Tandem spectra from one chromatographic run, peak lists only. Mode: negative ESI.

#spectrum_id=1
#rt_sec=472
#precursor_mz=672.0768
mz	height
303.994	33
319.986	67
333.037	33
351.068	33
352.069	33
361.995	33
457.064	33
464.040	33
473.037	67
476.004	67
495.979	33
509.064	29
510.073	29
514.013	29
527.091	29
528.105	29
538.059	29
547.005	33
549.209	29
550.033	29
554.210	33
556.200	29
594.069	33
598.039	100
608.074	33
654.041	33
654.203	67
656.012	33
$$$$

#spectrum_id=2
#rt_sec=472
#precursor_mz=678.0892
mz	height
94.971	43
113.022	43
115.004	43
154.054	43
168.078	43
175.028	50
286.000	50
304.016	100
351.047	100
459.989	100
520.021	50
544.031	50
553.033	50
556.025	50
567.676	43
573.985	43
584.195	43
596.414	43
598.204	43
598.678	43
599.376	50
600.474	43
602.201	43
604.040	50
604.673	43
610.048	43
660.031	50
675.936	50
$$$$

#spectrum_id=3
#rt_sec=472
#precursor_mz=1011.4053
mz	height
116.935	86
175.024	86
195.115	86
202.082	86
223.115	86
306.041	86
311.159	86
313.225	86
399.982	86
457.040	86
500.021	86
518.032	86
524.230	86
526.105	100
527.085	86
562.012	86
678.020	100
891.198	86
891.945	86
894.469	86
895.322	86
896.811	86
898.247	86
898.441	86
900.544	86
901.029	86
901.691	86
951.150	100
$$$$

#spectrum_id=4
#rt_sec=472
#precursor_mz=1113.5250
mz	height
392.131	43
486.169	43
634.070	43
729.253	43
751.437	43
754.248	43
790.303	50
798.220	43
850.329	43
873.644	43
893.305	43
907.325	43
912.709	43
933.279	43
951.185	50
968.605	43
971.301	43
996.505	43
1007.381	43
1011.355	100
1011.846	43
1012.316	43
1017.886	43
1020.582	43
1022.289	43
1022.680	43
1064.333	50
1073.807	50
$$$$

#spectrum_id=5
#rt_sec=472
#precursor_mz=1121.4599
mz	height
72.993	29
141.011	29
168.997	29
204.086	29
252.998	29
484.203	29
543.235	29
549.101	29
632.768	29
657.258	29
666.252	29
678.210	29
787.055	29
789.249	29
915.441	29
916.377	29
929.346	29
958.380	29
1001.284	33
1017.303	29
1022.329	29
1023.161	29
1041.288	29
1046.028	29
1050.965	29
1061.785	29
1090.213	33
1113.476	100
$$$$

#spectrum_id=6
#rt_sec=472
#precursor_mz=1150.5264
mz	height
59.022	43
340.148	43
571.040	43
648.210	43
760.269	43
773.176	43
828.980	43
895.995	43
907.973	43
948.309	43
960.099	43
967.337	43
969.313	50
987.383	100
992.534	43
999.511	43
1031.403	100
1039.280	43
1058.756	43
1062.481	43
1062.601	43
1062.834	43
1070.297	43
1076.485	43
1078.671	43
1106.490	50
1121.405	50
1132.435	50
$$$$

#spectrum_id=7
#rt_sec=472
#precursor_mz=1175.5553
mz	height
94.945	29
201.090	29
351.076	29
352.943	29
370.231	29
405.060	29
516.160	29
627.251	29
632.065	29
635.025	29
707.247	29
772.411	29
833.262	29
863.258	29
881.066	29
891.231	29
916.389	29
925.798	29
942.592	29
943.766	29
987.401	29
998.307	29
1036.111	29
1066.737	29
1070.623	29
1085.943	29
1088.409	29
1150.467	100
$$$$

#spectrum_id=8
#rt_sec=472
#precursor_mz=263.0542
mz	height
57.037	43
59.015	43
87.010	100
99.013	43
100.041	43
113.028	50
117.020	43
127.037	43
130.087	43
133.014	43
143.074	43
152.020	43
201.080	43
$$$$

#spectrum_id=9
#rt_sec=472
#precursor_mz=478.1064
mz	height
59.014	50
61.991	50
71.016	50
108.083	43
115.004	43
127.053	43
142.062	43
145.063	43
154.047	43
160.061	43
167.031	43
169.023	43
170.080	43
175.027	100
176.029	43
183.031	50
186.034	50
220.081	43
229.022	43
255.013	50
256.859	43
273.029	100
275.041	43
275.972	43
282.023	43
291.032	43
294.084	43
415.225	50
$$$$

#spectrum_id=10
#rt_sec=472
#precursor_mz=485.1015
mz	height
102.059	43
111.019	43
112.016	43
113.025	43
125.021	43
131.036	43
139.002	43
143.042	43
145.099	43
157.019	50
171.064	43
175.025	43
185.073	43
193.034	100
212.079	43
221.066	43
235.054	43
243.184	43
274.024	43
284.028	50
311.166	50
327.231	100
341.211	43
351.062	50
426.256	50
441.217	50
467.250	50
485.103	50
$$$$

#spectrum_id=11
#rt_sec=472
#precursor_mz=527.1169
mz	height
59.016	3
85.029	3
87.011	12
113.027	4
115.004	3
131.034	28
157.016	9
175.024	100
193.035	13
333.047	3
351.057	36
$$$$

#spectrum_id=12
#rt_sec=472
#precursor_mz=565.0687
mz	height
61.989	50
96.960	50
111.017	43
112.953	43
124.008	43
131.033	43
152.032	43
153.014	43
154.960	43
216.990	50
307.074	50
323.019	50
328.982	100
389.126	50
402.991	50
415.050	50
423.120	43
431.010	100
435.236	43
438.914	50
439.159	43
445.060	43
461.020	50
505.004	100
505.165	100
521.213	50
549.083	50
549.307	50
$$$$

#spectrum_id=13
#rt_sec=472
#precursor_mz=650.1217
mz	height
72.992	33
113.024	29
122.988	29
138.020	29
141.018	29
142.049	67
182.016	33
197.029	29
224.104	29
236.062	29
259.060	29
276.080	29
308.107	29
333.032	33
333.745	29
334.328	29
335.148	29
337.042	29
351.044	29
430.990	33
474.138	33
490.155	29
505.197	29
530.005	33
565.034	33
596.122	33
614.038	33
632.089	100
$$$$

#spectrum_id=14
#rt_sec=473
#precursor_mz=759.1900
mz	height
101.024	21
124.022	21
209.012	21
220.089	21
236.083	21
307.128	21
318.083	21
359.019	21
454.121	21
473.138	21
497.036	21
509.178	21
560.087	21
576.057	25
577.359	21
583.118	100
587.847	21
593.349	21
606.325	21
630.510	21
631.213	21
637.953	21
638.468	21
639.160	21
650.286	21
659.153	21
696.479	25
715.312	25
$$$$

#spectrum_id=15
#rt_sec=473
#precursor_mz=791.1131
mz	height
83.010	43
339.197	50
389.106	43
395.117	43
402.994	43
417.154	43
444.120	43
463.201	43
479.089	43
482.960	100
494.096	43
571.046	50
644.997	100
647.193	50
659.456	43
671.004	43
676.187	43
677.430	43
681.283	43
686.270	43
688.045	43
689.794	43
690.200	43
694.963	43
699.710	43
731.021	50
759.160	50
759.269	50
$$$$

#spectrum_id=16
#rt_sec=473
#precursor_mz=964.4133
mz	height
175.022	86
280.047	86
300.055	86
339.202	86
382.092	86
434.149	86
454.127	86
527.110	86
549.067	86
587.054	86
596.269	86
599.190	86
615.149	86
629.008	86
662.184	86
672.217	86
680.084	86
699.174	86
791.191	100
814.544	86
821.546	86
827.110	86
872.534	86
878.126	86
884.275	86
885.287	86
904.253	100
955.288	100
$$$$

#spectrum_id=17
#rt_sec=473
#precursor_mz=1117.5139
mz	height
175.031	29
206.006	29
527.094	29
532.145	29
571.042	29
666.269	29
674.284	29
690.277	29
820.278	29
822.235	29
848.722	29
849.648	29
891.876	29
924.309	29
942.656	29
945.294	29
964.339	100
996.637	29
997.387	29
998.048	29
1026.042	29
1055.547	29
1056.314	29
1057.653	29
1058.320	29
1068.778	29
1077.387	29
1091.376	29
$$$$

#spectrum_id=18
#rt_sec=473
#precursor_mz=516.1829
mz	height
57.983	10
61.989	100
62.993	10
63.995	35
71.013	10
85.029	10
101.024	10
124.013	10
132.040	10
145.018	10
161.040	10
175.796	10
190.010	10
193.030	12
194.039	10
200.117	10
234.065	10
248.016	10
270.001	10
273.174	10
275.163	10
293.083	23
295.057	10
316.821	10
328.221	10
329.985	10
337.079	23
342.077	10
$$$$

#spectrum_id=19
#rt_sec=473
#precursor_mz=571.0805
mz	height
61.990	67
82.030	29
115.000	29
117.927	29
118.924	29
124.007	29
157.019	29
175.026	67
179.050	29
197.012	29
204.985	29
217.027	29
225.088	29
237.041	29
242.982	33
251.137	29
255.139	29
258.111	29
269.184	29
334.974	33
391.030	29
397.140	29
467.038	33
493.022	33
508.313	33
511.032	100
512.021	33
553.020	33
$$$$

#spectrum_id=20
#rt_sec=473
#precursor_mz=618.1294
mz	height
61.988	43
83.035	43
96.952	50
104.042	43
152.044	43
154.999	43
174.040	43
179.051	43
212.104	43
264.033	43
272.074	43
305.044	43
323.126	43
328.096	43
351.063	50
369.161	43
375.111	43
391.011	43
392.068	50
394.129	43
401.014	43
415.056	43
453.191	43
454.035	43
467.041	43
472.045	100
571.033	50
600.196	100
$$$$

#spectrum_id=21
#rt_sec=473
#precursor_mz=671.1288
mz	height
44.998	17
103.043	17
113.030	17
156.072	17
157.014	20
174.057	17
175.039	20
185.033	17
205.071	17
218.016	17
273.027	17
319.014	20
351.052	100
421.053	20
449.063	40
495.043	20
509.068	20
527.101	20
528.922	20
532.970	17
549.595	17
551.055	17
555.011	17
555.180	17
555.365	17
556.316	17
565.302	17
625.071	20
$$$$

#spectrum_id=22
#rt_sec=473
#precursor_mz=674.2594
mz	height
61.988	100
104.038	43
146.043	43
158.019	43
193.042	43
223.031	43
275.049	43
311.176	43
321.975	43
333.038	100
334.046	43
334.146	43
345.043	43
351.055	100
368.977	43
376.149	43
407.133	43
412.121	43
425.108	43
427.909	43
442.083	50
450.049	43
454.160	50
458.164	43
469.194	43
539.201	43
612.212	50
648.167	50
$$$$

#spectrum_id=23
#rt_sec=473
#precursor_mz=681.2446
mz	height
83.017	86
110.030	86
129.988	86
139.004	86
155.067	86
167.032	86
176.980	86
179.104	86
288.038	100
306.088	86
311.164	86
322.078	86
337.169	86
379.153	86
383.118	86
415.022	86
505.115	86
506.120	86
546.181	86
548.729	86
560.151	86
566.047	86
579.689	86
585.156	86
603.219	86
620.274	86
641.174	100
674.176	100
$$$$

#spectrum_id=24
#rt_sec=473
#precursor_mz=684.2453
mz	height
61.987	43
87.006	43
124.013	43
152.992	43
175.026	43
179.061	43
216.124	43
219.215	43
288.088	43
297.105	43
301.103	43
306.068	43
307.065	43
309.176	43
311.156	43
516.054	43
520.213	43
546.167	43
564.116	43
570.425	43
573.242	43
582.701	43
586.190	43
592.707	43
601.994	43
620.239	43
666.183	50
681.218	100
$$$$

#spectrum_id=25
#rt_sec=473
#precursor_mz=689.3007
mz	height
122.984	4
168.043	4
244.088	4
506.202	17
556.184	4
618.190	6
628.251	4
630.194	100
687.129	4
$$$$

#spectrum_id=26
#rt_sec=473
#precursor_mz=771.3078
mz	height
506.209	6
626.154	6
630.187	14
652.177	6
689.260	100
697.256	6
$$$$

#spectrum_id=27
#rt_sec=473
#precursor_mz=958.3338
mz	height
140.075	43
229.084	43
292.033	43
429.084	43
515.075	43
527.088	43
548.094	43
549.042	43
598.176	43
626.147	43
628.216	43
630.176	43
655.224	43
671.089	43
681.090	43
689.271	100
771.766	50
836.283	43
838.080	50
839.134	43
849.260	43
850.083	43
855.805	43
898.062	50
909.748	50
918.288	100
918.791	50
940.264	100
$$$$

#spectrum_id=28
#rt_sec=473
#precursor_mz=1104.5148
mz	height
300.060	43
330.056	43
443.150	43
505.106	43
527.101	50
572.031	43
589.192	43
611.149	50
636.134	43
655.102	43
673.213	43
689.249	43
696.228	43
727.118	43
765.288	43
806.768	43
878.215	43
883.307	43
912.854	43
914.621	43
924.204	43
926.162	43
953.553	43
957.506	43
958.250	50
958.389	100
984.092	43
1028.373	50
$$$$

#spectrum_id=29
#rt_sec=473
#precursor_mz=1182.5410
mz	height
481.073	86
512.033	86
527.072	86
573.087	86
611.138	86
653.524	86
679.228	86
689.267	86
711.263	86
735.318	86
745.954	86
840.014	86
849.293	86
987.193	86
1002.018	86
1014.266	86
1030.704	86
1039.303	86
1072.247	86
1082.714	86
1104.322	86
1104.472	86
1104.612	86
1105.032	86
1113.912	86
1120.958	86
1121.688	86
1164.269	100
$$$$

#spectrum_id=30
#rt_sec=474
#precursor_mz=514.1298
mz	height
61.989	100
$$$$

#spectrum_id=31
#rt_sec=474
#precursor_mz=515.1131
mz	height
45.996	4
61.988	100
72.993	4
131.033	4
175.026	5
369.061	7
452.344	4
453.322	5
$$$$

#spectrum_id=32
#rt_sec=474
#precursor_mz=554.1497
mz	height
61.989	25
87.007	25
128.039	75
143.053	25
157.010	21
158.994	21
171.079	50
173.046	21
185.058	21
197.057	21
203.050	25
212.106	21
213.017	21
215.069	50
226.084	25
231.041	50
248.906	21
249.064	75
249.823	21
254.070	50
272.085	75
281.015	25
286.036	25
303.103	25
304.063	100
306.076	50
338.057	25
347.979	21
$$$$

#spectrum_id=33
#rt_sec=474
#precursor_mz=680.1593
mz	height
95.047	86
124.010	86
141.018	100
161.042	86
169.057	86
249.055	100
272.104	86
283.144	86
288.079	86
291.032	100
310.106	86
330.059	86
340.130	86
341.105	100
350.118	86
355.077	86
358.067	86
418.097	86
418.815	86
517.166	86
519.149	86
529.236	86
531.054	86
536.073	86
545.176	100
551.250	86
554.111	86
620.033	100
$$$$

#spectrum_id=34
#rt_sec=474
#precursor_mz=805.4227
mz	height
83.010	86
139.012	86
164.057	86
183.077	86
257.051	86
260.018	86
281.092	86
296.158	86
307.104	86
311.047	86
330.064	86
353.170	86
406.064	86
425.091	86
426.126	86
470.016	86
470.272	86
471.056	86
545.166	86
558.167	86
593.183	86
606.281	86
623.109	86
625.261	86
625.950	86
651.398	86
689.260	100
778.535	100
$$$$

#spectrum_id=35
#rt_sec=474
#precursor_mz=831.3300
mz	height
154.054	43
165.056	43
185.066	43
221.073	50
235.132	43
379.202	43
380.139	43
381.126	43
389.257	43
421.085	43
471.123	43
521.573	43
591.008	43
607.163	43
608.723	43
609.163	43
619.043	43
626.147	43
651.137	43
697.204	100
711.158	50
736.572	43
739.757	43
741.256	43
771.126	50
791.212	50
799.317	50
805.275	50
$$$$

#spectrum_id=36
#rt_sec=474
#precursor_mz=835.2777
mz	height
113.025	29
141.034	29
177.970	29
179.063	29
278.340	29
326.185	29
339.097	29
496.173	29
501.650	29
520.139	29
522.167	29
541.177	29
550.089	29
556.068	29
565.719	29
570.969	29
575.171	29
576.122	29
588.711	29
689.252	29
689.954	29
715.027	33
735.223	67
775.073	33
775.261	33
804.315	33
817.291	33
831.284	100
$$$$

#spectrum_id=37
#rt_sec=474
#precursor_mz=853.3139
mz	height
176.052	86
179.061	86
187.032	86
202.078	86
216.051	86
251.073	86
337.061	86
341.097	86
342.123	86
349.067	86
351.337	86
401.076	86
425.140	86
503.149	86
549.071	100
689.263	100
719.208	86
722.128	100
728.206	86
731.072	86
732.988	86
733.106	86
734.183	86
735.227	86
737.251	86
813.231	100
835.218	100
835.377	100
$$$$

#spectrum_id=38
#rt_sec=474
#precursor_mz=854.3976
mz	height
125.025	86
188.031	86
193.036	86
202.078	86
204.082	86
290.091	100
304.056	86
341.108	86
456.034	86
485.030	86
503.143	86
608.230	86
625.078	86
633.132	86
671.100	86
678.229	86
679.265	86
689.278	86
690.297	86
739.279	86
744.807	86
748.524	100
754.194	86
767.318	86
772.294	86
774.267	86
776.051	86
793.740	100
$$$$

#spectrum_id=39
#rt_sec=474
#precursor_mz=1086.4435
mz	height
61.987	86
129.084	86
154.999	86
161.040	86
179.050	86
183.077	86
311.087	86
334.149	86
512.164	86
545.146	86
595.402	86
612.132	86
694.790	86
705.264	86
714.253	86
744.163	86
854.362	100
934.314	100
966.192	86
985.115	86
995.787	86
996.230	86
999.133	86
1006.289	100
1007.301	86
1026.229	100
1046.733	100
1077.333	100
$$$$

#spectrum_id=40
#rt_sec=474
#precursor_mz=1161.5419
mz	height
208.030	43
364.137	43
484.309	43
495.165	43
527.108	43
549.075	50
611.114	43
656.073	43
717.058	43
756.964	43
770.186	43
821.342	43
828.272	43
845.300	43
854.362	43
865.212	43
907.347	43
927.818	43
939.213	43
953.188	43
961.720	43
998.307	43
1012.253	43
1041.225	43
1069.635	43
1078.256	43
1086.189	50
1086.379	100
$$$$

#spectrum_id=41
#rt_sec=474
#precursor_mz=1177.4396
mz	height
64.020	17
161.040	17
605.205	17
649.467	17
667.649	17
668.027	17
671.184	17
844.786	17
907.228	17
941.807	17
945.308	17
982.263	17
985.309	17
997.184	17
1003.140	17
1027.192	17
1033.331	17
1039.797	17
1057.499	17
1067.430	17
1070.890	17
1072.675	17
1087.848	17
1099.340	17
1100.986	17
1108.188	17
1137.852	20
1161.495	100
$$$$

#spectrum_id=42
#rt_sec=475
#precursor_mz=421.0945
mz	height
61.991	25
78.961	25
80.963	11
96.974	11
137.095	11
158.019	11
175.002	11
190.130	11
226.173	11
229.103	11
241.006	100
258.224	11
259.022	12
259.196	11
278.104	11
279.129	11
338.931	11
339.195	11
341.217	11
344.063	11
356.203	11
358.230	12
365.221	11
377.210	11
385.178	11
$$$$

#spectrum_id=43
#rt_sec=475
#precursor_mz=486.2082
mz	height
61.992	50
73.996	43
78.964	50
115.000	43
140.996	43
146.050	43
155.043	43
157.011	43
158.985	43
163.073	43
168.041	50
175.020	50
180.055	43
187.031	43
207.016	43
208.071	43
225.027	43
226.036	43
241.017	50
266.184	43
268.145	43
285.010	43
287.014	43
298.123	43
312.164	50
421.070	100
423.204	50
468.278	50
$$$$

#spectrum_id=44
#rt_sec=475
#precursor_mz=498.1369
mz	height
84.946	86
94.031	86
98.968	86
102.055	86
113.024	86
122.973	100
124.043	86
128.039	86
131.038	86
143.044	86
146.045	86
157.009	100
187.077	86
191.184	86
193.036	86
206.994	86
216.130	86
220.023	86
230.010	86
251.066	86
287.037	86
304.068	100
312.149	86
355.983	86
405.193	86
422.100	86
424.031	86
486.275	100
$$$$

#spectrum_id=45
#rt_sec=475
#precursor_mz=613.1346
mz	height
61.993	8
78.960	7
86.028	7
97.042	7
112.982	8
189.000	8
189.994	8
254.061	8
272.081	31
273.097	8
274.094	15
288.060	8
304.068	8
306.076	69
307.085	23
308.071	31
339.055	8
340.060	8
353.202	8
456.277	7
469.307	7
481.246	7
509.058	8
553.080	8
573.144	15
583.227	8
595.156	8
613.134	100
$$$$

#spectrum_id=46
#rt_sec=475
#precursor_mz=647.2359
mz	height
73.028	50
89.025	21
113.024	21
143.034	21
153.018	21
160.061	21
161.044	75
179.063	50
202.026	21
221.067	25
231.054	21
251.073	25
254.072	25
281.078	25
306.076	21
307.082	21
308.063	25
328.129	21
334.159	21
340.039	21
341.110	100
383.126	50
425.126	75
526.988	25
536.607	25
549.052	25
613.165	25
613.378	50
$$$$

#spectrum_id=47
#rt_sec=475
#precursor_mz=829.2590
mz	height
77.077	43
163.022	43
261.066	43
289.105	43
319.057	43
327.145	43
332.048	43
341.103	43
363.068	43
397.073	43
405.113	43
425.129	43
567.148	50
607.122	100
627.181	50
649.159	100
667.076	50
691.143	43
697.204	43
701.039	43
704.231	43
707.632	43
709.155	100
747.114	50
747.275	50
769.114	50
793.135	50
829.251	100
$$$$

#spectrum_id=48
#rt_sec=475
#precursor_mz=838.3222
mz	height
161.042	43
174.950	43
333.048	43
369.121	43
376.059	43
432.176	43
445.105	43
488.164	43
511.020	43
575.195	43
605.177	43
606.063	43
607.132	43
665.190	50
678.229	50
737.221	100
747.194	43
747.763	43
750.155	43
750.675	43
766.307	43
769.091	43
775.026	43
776.204	43
777.598	43
780.211	43
785.302	43
794.275	50
$$$$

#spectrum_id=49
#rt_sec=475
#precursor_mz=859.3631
mz	height
89.026	29
154.056	29
161.047	33
179.057	100
186.080	33
191.038	29
242.063	29
256.088	29
364.118	67
471.910	29
503.165	29
507.041	29
545.088	29
548.189	29
591.951	29
593.159	29
613.138	29
618.945	29
674.234	67
691.191	33
758.720	29
819.217	33
823.188	67
837.250	33
838.166	33
838.316	67
838.507	33
859.369	33
$$$$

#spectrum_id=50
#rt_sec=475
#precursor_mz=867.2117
mz	height
200.055	29
204.072	29
301.957	29
320.992	29
357.185	29
364.124	29
415.254	29
425.123	33
427.107	29
448.036	29
483.045	29
503.146	29
525.042	29
546.168	29
559.194	29
562.709	29
567.044	29
645.076	33
687.107	33
691.213	29
709.207	29
744.657	29
746.945	29
747.144	100
748.978	29
764.328	29
807.207	33
864.584	33
$$$$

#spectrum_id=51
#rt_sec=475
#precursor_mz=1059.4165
mz	height
328.043	86
341.118	86
364.126	86
394.035	86
527.075	86
543.488	86
584.168	86
611.131	86
665.233	86
673.220	86
707.139	86
737.206	86
747.110	100
763.140	86
772.216	86
785.928	86
807.211	86
867.243	100
909.151	100
968.172	100
979.271	86
980.309	86
987.295	86
996.284	86
999.280	100
1021.346	100
1037.383	100
1041.329	100
$$$$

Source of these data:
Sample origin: Haliotis discus hannai
Acquired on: ABI Sciex 5600 TripleTOF
Method: negative ion mode, HILIC
Material: hepatopancreas
Treatment: 31 °C acute heat for 3 hours
Acclimation: 30 °C for 62 days
This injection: heat exposure: group H exposure to 31°C for 3hours; chromatography: HILIC; Acquity UPLC BEH Amide (100 x 2.1mm, 1.7µm)
Project: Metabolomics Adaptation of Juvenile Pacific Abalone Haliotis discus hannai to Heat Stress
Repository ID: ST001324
